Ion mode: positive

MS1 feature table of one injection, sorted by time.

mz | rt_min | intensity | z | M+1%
341.915 | 15.44 | 6.1e0 | - | -
149.943 | 15.46 | 3.2e1 | - | -
245.897 | 15.46 | 3.0e1 | - | -
715.240 | 15.46 | 2.1e1 | - | -
171.159 | 15.46 | 1.5e1 | - | -
471.276 | 15.46 | 1.3e1 | - | -
685.240 | 15.46 | 6.1e0 | - | -
927.296 | 15.47 | 2.3e1 | - | -
335.303 | 15.47 | 1.2e1 | - | -
575.427 | 15.47 | 1.1e1 | - | -
452.419 | 15.47 | 1.1e1 | - | -
408.388 | 15.47 | 1.0e1 | - | -
422.412 | 15.47 | 8.1e0 | - | -
611.210 | 15.47 | 8.1e0 | - | -
124.968 | 15.47 | 6.6e0 | - | -
702.576 | 15.49 | 1.9e1 | - | -
505.205 | 15.49 | 1.8e1 | - | -
119.968 | 15.49 | 8.1e0 | - | -
137.971 | 15.51 | 1.0e1 | - | -
496.434 | 15.51 | 7.1e0 | - | -
685.240 | 15.51 | 6.1e0 | - | -
758.263 | 15.51 | 6.1e0 | - | -
391.304 | 15.52 | 2.0e1 | - | -
484.412 | 15.52 | 1.5e1 | - | -
108.914 | 15.52 | 1.2e1 | - | -
432.288 | 15.52 | 1.0e1 | - | -
139.992 | 15.54 | 1.8e1 | - | -
284.924 | 15.54 | 1.4e1 | - | -
106.912 | 15.54 | 1.3e1 | - | -
102.138 | 15.54 | 1.0e1 | - | -
241.897 | 15.54 | 8.2e0 | - | -
223.999 | 15.56 | 1.8e1 | - | -
229.161 | 15.56 | 1.4e1 | - | -
716.242 | 15.56 | 1.1e1 | - | -
112.971 | 15.56 | 7.1e0 | - | -
142.108 | 15.56 | 7.1e0 | - | -
141.997 | 15.56 | 4.8e0 | - | -
427.396 | 15.57 | 2.1e1 | - | -
145.965 | 15.59 | 1.6e1 | - | -
282.301 | 15.59 | 1.4e1 | - | -
